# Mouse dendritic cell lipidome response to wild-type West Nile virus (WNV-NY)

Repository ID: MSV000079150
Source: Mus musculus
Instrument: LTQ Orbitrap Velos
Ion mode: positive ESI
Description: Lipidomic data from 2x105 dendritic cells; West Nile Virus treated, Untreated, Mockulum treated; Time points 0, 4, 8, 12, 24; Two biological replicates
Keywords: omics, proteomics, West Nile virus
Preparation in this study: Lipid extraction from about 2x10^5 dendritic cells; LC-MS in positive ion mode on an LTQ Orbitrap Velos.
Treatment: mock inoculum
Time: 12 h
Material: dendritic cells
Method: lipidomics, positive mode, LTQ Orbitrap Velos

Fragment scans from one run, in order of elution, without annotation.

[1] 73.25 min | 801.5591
(184.075,100)  (219.176,48)

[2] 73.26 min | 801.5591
(184.147,5)  (203.157,6)  (219.120,100)  (560.280,4)  (728.451,12)
(782.830,4)  (784.319,37)

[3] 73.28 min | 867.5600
(339.987,12)  (341.019,4)  (342.070,8)  (473.489,47)  (474.512,35)
(475.513,55)  (491.511,91)  (492.539,53)  (493.545,100)  (849.155,5)
(849.900,17)  (850.679,30)

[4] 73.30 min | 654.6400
(213.174,7)  (241.191,27)  (255.299,13)  (269.254,59)  (283.326,21)
(297.270,41)  (311.263,19)  (325.314,22)  (339.386,24)  (353.348,21)
(367.360,21)  (381.419,26)  (395.434,47)  (409.465,28)  (423.454,100)
(437.442,28)  (451.535,69)  (465.509,6)  (479.575,16)  (507.566,9)
(636.736,13)  (637.458,56)

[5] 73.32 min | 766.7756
(269.195,12)  (297.288,43)  (311.361,16)  (325.377,45)  (353.369,38)
(381.448,22)  (395.451,10)  (409.462,9)  (423.479,30)  (437.519,12)
(451.438,42)  (465.488,12)  (493.566,38)  (495.581,20)  (507.650,61)
(521.491,31)  (523.624,13)  (535.590,35)  (549.598,10)  (625.560,29)
(748.732,100)  (749.601,39)

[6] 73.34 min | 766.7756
(269.294,14)  (297.296,36)  (325.381,45)  (353.347,19)  (395.366,10)
(409.370,9)  (423.422,24)  (437.533,13)  (451.409,45)  (465.396,15)
(479.496,42)  (493.498,24)  (495.554,16)  (507.605,88)  (521.592,28)
(535.540,39)  (549.654,10)  (611.440,9)  (625.602,29)  (748.079,12)
(748.795,100)  (749.712,50)

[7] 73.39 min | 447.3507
(85.100,26)  (99.094,21)  (141.105,77)  (149.060,6)  (289.130,100)
(307.194,37)

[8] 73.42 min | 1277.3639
(281.000,52)  (282.019,26)  (283.284,16)  (341.002,31)  (342.062,20)
(355.082,100)  (356.005,46)  (357.141,22)  (429.095,25)  (430.172,34)
(431.052,27)  (503.253,34)  (504.088,34)  (505.106,28)  (522.815,20)
(990.553,21)  (1058.049,15)  (1240.268,18)  (1243.546,19)  (1260.332,22)
(1261.575,29)  (1262.557,17)

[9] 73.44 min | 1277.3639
(281.109,53)  (326.953,52)  (341.046,31)  (355.126,41)  (429.274,58)
(430.146,18)  (505.350,22)  (657.563,28)  (673.103,57)  (735.124,20)
(777.032,18)  (819.494,22)  (870.115,18)  (1060.260,23)  (1219.965,22)
(1221.003,20)  (1221.631,28)  (1222.867,24)  (1224.962,33)  (1234.944,30)
(1260.310,24)  (1261.406,100)

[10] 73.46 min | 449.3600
(141.091,100)  (142.110,82)  (143.149,22)  (149.127,8)  (150.073,6)
(289.242,39)  (290.171,97)  (291.226,92)  (307.221,8)  (308.281,35)
(309.330,43)  (319.175,6)  (337.309,7)  (347.289,8)  (377.412,5)
(378.467,5)  (389.218,6)  (393.153,78)  (394.313,6)  (405.342,5)
(420.201,10)  (431.521,76)

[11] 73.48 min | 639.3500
(96.070,4)  (195.039,5)  (199.187,5)  (377.676,4)  (393.092,5)
(433.160,5)  (526.189,10)  (527.189,24)  (582.250,20)  (583.253,100)

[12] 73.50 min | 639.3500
(433.224,8)  (579.595,5)  (581.656,5)  (582.358,23)  (583.311,100)
(584.373,6)  (620.974,8)  (621.767,19)  (622.499,28)

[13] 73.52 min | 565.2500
(215.144,4)  (223.052,5)  (271.206,8)  (279.116,8)  (281.297,48)
(282.281,88)  (299.308,100)  (309.328,49)  (310.312,88)  (327.339,95)
(335.179,7)  (509.190,11)  (510.533,5)  (547.562,4)  (565.253,15)

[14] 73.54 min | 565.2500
(271.214,5)  (281.302,98)  (282.245,18)  (299.269,33)  (309.330,100)
(310.312,21)  (327.365,30)  (335.137,12)  (371.065,9)  (509.229,61)
(510.510,11)  (547.554,31)  (548.500,4)

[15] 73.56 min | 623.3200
(242.220,5)  (243.153,4)  (271.290,7)  (272.142,7)  (273.256,7)
(279.090,4)  (336.071,8)  (337.265,9)  (361.037,12)  (417.107,84)
(433.265,11)  (434.151,12)  (435.138,9)  (510.203,18)  (511.213,38)
(566.337,25)  (567.281,100)  (604.796,5)  (605.595,13)  (606.531,4)

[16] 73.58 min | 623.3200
(271.140,5)  (272.222,7)  (336.150,8)  (337.200,12)  (361.152,7)
(417.136,85)  (433.176,9)  (434.237,12)  (435.239,6)  (509.441,5)
(510.220,16)  (511.299,28)  (566.168,31)  (567.290,100)  (604.470,4)
(605.632,8)  (606.652,6)

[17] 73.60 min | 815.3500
(184.030,100)  (185.025,8)  (195.029,14)  (531.609,7)  (533.532,5)
(550.644,12)  (779.844,4)  (796.800,25)  (797.868,40)  (798.790,5)
(799.711,17)

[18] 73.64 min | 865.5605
(340.113,16)  (473.542,69)  (474.345,4)  (490.715,6)  (491.531,100)
(848.355,16)

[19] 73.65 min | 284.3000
(158.204,8)  (248.313,13)  (266.250,26)  (267.256,100)

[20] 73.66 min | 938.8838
(432.120,22)  (434.079,17)  (469.395,21)  (507.601,30)  (590.842,15)
(639.857,16)  (664.560,18)  (665.686,18)  (685.232,33)  (686.295,100)
(693.598,24)  (707.704,16)  (721.769,18)  (735.699,29)  (763.844,16)
(791.795,27)  (840.823,14)  (861.496,20)  (875.447,20)  (878.917,18)
(920.959,56)  (921.987,35)

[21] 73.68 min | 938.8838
(281.260,10)  (434.974,11)  (469.305,35)  (497.597,17)  (507.543,24)
(517.519,8)  (521.679,12)  (535.684,15)  (637.671,15)  (639.682,16)
(650.637,10)  (685.341,20)  (686.280,29)  (687.408,27)  (693.593,12)
(707.625,13)  (721.687,12)  (749.665,16)  (763.855,9)  (805.804,26)
(920.903,100)  (921.883,27)

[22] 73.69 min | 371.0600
(129.025,5)  (147.079,5)  (194.953,21)  (241.201,4)  (259.146,21)
(294.950,10)  (310.904,9)  (328.975,100)  (353.057,16)  (355.051,10)

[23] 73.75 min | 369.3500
(135.105,38)  (147.098,36)  (149.109,23)  (161.115,49)  (163.168,16)
(175.126,30)  (189.139,42)  (203.185,44)  (205.161,18)  (215.157,41)
(217.170,20)  (219.234,23)  (229.195,33)  (233.201,64)  (243.206,100)
(247.261,19)  (257.202,58)  (259.234,64)  (273.260,39)  (287.275,49)
(313.288,20)  (351.421,15)

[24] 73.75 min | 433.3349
(98.985,100)  (147.118,8)  (149.024,54)  (208.954,15)  (210.951,20)
(244.999,15)  (321.031,5)  (377.093,13)

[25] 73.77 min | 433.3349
(85.087,37)  (127.056,58)  (141.171,56)  (148.996,21)  (210.927,10)
(275.168,90)  (279.115,4)  (289.011,100)  (293.234,25)  (307.175,20)
(318.929,10)  (320.895,52)  (322.929,27)  (335.049,4)  (345.074,4)
(377.134,26)  (415.413,20)  (416.364,10)

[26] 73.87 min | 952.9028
(297.319,6)  (483.374,15)  (603.568,10)  (604.722,14)  (605.701,23)
(607.594,7)  (629.758,5)  (651.519,15)  (652.740,16)  (653.648,31)
(655.578,5)  (665.534,7)  (671.749,5)  (679.790,8)  (749.679,9)
(819.819,10)  (845.674,18)  (875.790,13)  (905.729,12)  (917.839,12)
(935.262,32)  (935.957,100)

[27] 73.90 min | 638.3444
(337.026,6)  (393.089,11)  (394.092,10)  (525.184,10)  (526.187,28)
(581.247,14)  (582.250,100)

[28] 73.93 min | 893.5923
(340.068,12)  (501.559,72)  (519.616,100)  (875.752,15)  (876.574,7)

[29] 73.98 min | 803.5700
(184.124,9)  (219.130,100)  (220.194,66)  (221.127,22)  (407.403,18)
(421.378,7)  (462.973,7)  (549.395,12)  (551.175,11)  (561.434,8)
(562.364,9)  (574.559,9)  (709.186,10)  (730.516,7)  (747.383,7)
(767.942,12)  (771.802,7)  (773.644,14)  (784.907,29)  (785.928,49)
(786.644,46)  (794.661,6)

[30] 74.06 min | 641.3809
(109.102,100)  (123.118,60)  (259.729,36)  (283.265,87)  (340.004,59)
(395.481,42)  (470.423,39)  (547.327,38)  (571.049,46)

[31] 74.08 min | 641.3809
(195.106,53)  (195.930,5)  (249.209,5)  (267.309,25)  (340.021,14)
(434.162,6)  (455.349,4)  (475.458,7)  (506.423,4)  (522.771,4)
(553.505,7)  (556.635,5)  (567.563,6)  (581.610,5)  (584.595,6)
(585.345,9)  (586.579,5)  (606.822,5)  (613.981,5)  (622.904,23)
(624.006,100)  (624.855,7)

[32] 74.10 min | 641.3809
(194.971,59)  (199.087,6)  (267.248,22)  (283.297,11)  (340.288,12)
(395.332,6)  (425.304,6)  (512.961,7)  (529.261,7)  (557.643,8)
(571.945,6)  (581.744,10)  (583.557,8)  (584.901,7)  (585.854,6)
(591.573,14)  (605.142,10)  (622.117,8)  (622.917,15)  (623.576,100)
(624.452,56)  (625.224,9)

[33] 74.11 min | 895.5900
(340.115,9)  (342.090,5)  (431.519,5)  (501.659,41)  (502.520,31)
(503.689,72)  (519.698,53)  (520.697,35)  (521.610,100)  (613.657,5)
(614.667,5)  (639.655,8)  (687.135,5)  (865.533,5)  (877.188,9)
(878.215,24)

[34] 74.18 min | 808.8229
(109.102,5)  (184.075,100)  (535.475,17)  (537.491,18)  (549.491,10)

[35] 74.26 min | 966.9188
(465.547,15)  (479.688,43)  (483.723,17)  (507.556,45)  (521.890,35)
(525.711,18)  (535.683,59)  (577.571,14)  (581.755,17)  (609.659,18)
(624.531,14)  (667.843,19)  (693.724,22)  (707.429,15)  (749.829,22)
(777.709,17)  (791.871,18)  (819.601,18)  (834.104,14)  (840.977,17)
(949.056,100)  (950.037,95)

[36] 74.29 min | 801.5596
(203.112,7)  (219.130,100)  (548.497,4)  (728.598,6)  (783.899,12)
(784.576,20)

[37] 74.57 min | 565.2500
(241.234,5)  (271.261,13)  (279.167,6)  (281.267,100)  (282.319,20)
(299.269,26)  (310.262,13)  (327.373,36)  (335.191,15)  (371.060,4)
(453.178,9)  (509.213,84)  (547.625,31)  (548.575,32)

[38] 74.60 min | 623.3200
(271.196,5)  (273.266,7)  (335.206,8)  (336.098,9)  (337.177,10)
(361.144,17)  (417.202,92)  (418.054,5)  (433.250,7)  (434.235,8)
(435.251,5)  (510.178,18)  (511.198,31)  (566.242,25)  (567.234,100)
(605.643,10)  (606.700,7)

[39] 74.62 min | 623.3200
(242.287,4)  (271.230,5)  (272.198,6)  (273.121,5)  (335.292,4)
(336.173,9)  (337.257,5)  (361.080,16)  (417.125,100)  (433.256,6)
(434.237,11)  (435.238,7)  (510.174,12)  (511.180,24)  (566.312,22)
(567.266,84)  (605.549,9)  (606.613,6)

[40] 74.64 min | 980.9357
(423.478,14)  (479.550,11)  (507.517,12)  (535.640,6)  (539.514,10)
(567.524,8)  (632.092,9)  (633.646,32)  (665.622,6)  (679.645,21)
(680.886,11)  (681.613,22)  (683.653,6)  (707.576,11)  (749.815,14)
(763.710,7)  (833.886,6)  (945.897,15)  (963.055,37)  (963.993,100)
(964.770,8)  (971.464,7)

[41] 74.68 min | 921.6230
(340.077,16)  (529.592,90)  (546.786,8)  (547.626,100)  (904.527,10)

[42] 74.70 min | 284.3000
(116.108,5)  (150.097,6)  (158.159,9)  (213.250,4)  (247.196,5)
(248.164,6)  (249.221,57)  (266.285,16)  (267.237,100)

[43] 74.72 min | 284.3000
(111.134,5)  (158.114,8)  (199.213,6)  (200.229,4)  (247.249,6)
(248.259,27)  (249.214,53)  (256.232,9)  (266.236,50)  (267.268,100)
(284.296,83)

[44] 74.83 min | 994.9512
(339.269,26)  (420.365,19)  (469.447,22)  (479.572,52)  (493.718,18)
(497.539,56)  (507.668,80)  (525.396,65)  (535.618,19)  (549.696,17)
(553.390,24)  (563.641,32)  (609.614,19)  (637.812,25)  (721.792,40)
(733.777,25)  (749.447,25)  (763.873,21)  (777.818,21)  (819.833,25)
(977.027,100)  (978.103,61)

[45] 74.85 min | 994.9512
(479.483,13)  (488.391,9)  (493.421,12)  (497.468,14)  (507.672,13)
(523.450,10)  (525.546,10)  (535.637,40)  (553.605,14)  (558.664,9)
(563.616,32)  (581.553,20)  (609.396,20)  (611.715,9)  (637.418,14)
(693.813,12)  (707.834,13)  (721.829,27)  (735.694,13)  (777.775,23)
(977.098,100)  (977.942,25)

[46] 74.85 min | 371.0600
(116.969,21)  (195.038,100)  (268.952,9)  (310.999,8)  (329.010,6)

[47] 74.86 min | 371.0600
(128.989,8)  (147.074,8)  (161.067,9)  (162.150,4)  (176.145,5)
(190.159,4)  (194.952,20)  (203.197,5)  (234.207,5)  (241.197,9)
(243.215,6)  (244.239,12)  (258.268,6)  (259.151,26)  (274.299,5)
(286.997,5)  (288.330,8)  (295.045,9)  (310.976,8)  (328.950,100)
(353.002,18)  (355.023,17)

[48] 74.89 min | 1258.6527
(627.442,38)  (654.783,54)  (730.724,21)  (972.456,75)  (1126.710,32)
(1198.473,9)  (1203.279,63)  (1213.338,50)  (1223.277,49)  (1240.669,100)

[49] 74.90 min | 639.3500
(582.489,24)  (583.323,100)  (584.483,4)  (621.725,23)  (622.558,55)

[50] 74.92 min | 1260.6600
(613.747,25)  (621.743,14)  (633.979,29)  (637.678,13)  (708.120,26)
(712.206,10)  (717.122,24)  (885.074,9)  (904.049,8)  (975.211,18)
(976.954,6)  (1045.081,12)  (1053.345,7)  (1057.269,13)  (1076.190,13)
(1207.691,27)  (1224.336,9)  (1231.755,26)  (1232.483,19)  (1242.227,74)
(1243.498,100)  (1244.403,18)

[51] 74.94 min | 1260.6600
(545.416,48)  (638.959,32)  (757.092,69)  (757.967,24)  (918.840,21)
(976.014,36)  (979.305,61)  (994.052,45)  (995.588,18)  (1005.407,62)
(1008.589,38)  (1156.691,33)  (1173.206,19)  (1201.908,34)  (1214.142,20)
(1217.491,27)  (1222.074,67)  (1223.137,28)  (1231.045,57)  (1242.286,72)
(1243.091,100)  (1244.499,54)

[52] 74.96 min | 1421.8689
(917.792,20)  (929.803,44)  (1167.324,29)  (1168.828,44)  (1169.722,100)
(1267.900,35)  (1281.948,23)  (1362.637,34)  (1391.597,22)

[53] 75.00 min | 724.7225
(255.270,9)  (269.166,6)  (283.213,24)  (297.293,10)  (311.287,64)
(325.293,19)  (339.331,78)  (353.320,20)  (364.314,20)  (395.344,57)
(409.474,24)  (423.429,84)  (437.483,24)  (451.465,100)  (479.547,63)
(493.517,10)  (507.662,20)  (535.681,6)  (689.915,4)  (706.713,21)
(707.776,10)

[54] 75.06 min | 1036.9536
(423.424,40)  (451.513,86)  (465.411,37)  (479.516,100)  (507.519,56)
(595.528,63)  (609.639,46)  (623.516,97)  (651.626,64)  (735.744,50)
(763.787,54)  (777.811,51)  (791.782,40)  (805.699,39)  (819.598,72)
(833.789,48)  (847.863,43)  (861.806,55)  (875.940,37)  (889.963,34)
(1019.228,49)  (1020.112,39)

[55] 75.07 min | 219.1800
(95.050,3)  (105.046,4)  (141.002,19)  (203.145,6)  (219.176,100)

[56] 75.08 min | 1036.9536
(451.496,76)  (479.572,100)  (567.616,25)  (595.621,73)  (609.490,23)
(623.615,48)  (651.668,82)  (665.806,37)  (693.711,24)  (749.691,31)
(763.665,25)  (777.803,32)  (791.831,28)  (819.886,21)  (833.965,25)
(847.792,27)  (861.905,45)  (875.745,46)  (889.918,36)  (904.011,22)
(1019.605,41)  (1020.323,23)

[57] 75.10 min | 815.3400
(184.003,62)  (185.048,5)  (194.920,100)  (219.109,11)  (533.319,9)
(556.315,4)  (596.302,10)  (630.376,6)  (658.499,4)  (674.602,5)
(686.260,6)  (755.744,6)  (779.875,10)  (796.841,29)  (797.781,33)

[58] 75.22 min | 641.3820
(95.086,52)  (97.102,53)  (109.102,100)  (137.130,37)  (149.944,37)
(210.101,41)  (216.890,31)  (265.991,36)  (278.842,34)  (306.699,38)
(334.377,39)  (340.008,44)  (486.241,39)  (539.326,48)  (635.881,32)

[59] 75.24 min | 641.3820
(195.004,100)  (249.263,9)  (277.261,9)  (283.260,17)  (403.235,12)
(419.382,13)  (435.251,8)  (471.918,8)  (496.349,17)  (503.556,8)
(518.454,9)  (529.675,8)  (541.511,11)  (567.544,10)  (581.387,23)
(585.448,20)  (605.218,9)  (622.806,40)  (623.616,78)  (624.268,94)
(629.669,20)  (639.603,9)

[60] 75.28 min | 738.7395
(269.274,11)  (297.227,44)  (311.378,21)  (325.277,50)  (339.300,17)
(353.303,83)  (367.451,24)  (381.349,29)  (395.426,18)  (409.501,20)
(423.406,87)  (437.534,16)  (451.448,100)  (452.352,4)  (479.533,78)
(507.615,14)  (535.644,7)  (703.562,4)  (720.644,7)  (721.754,14)
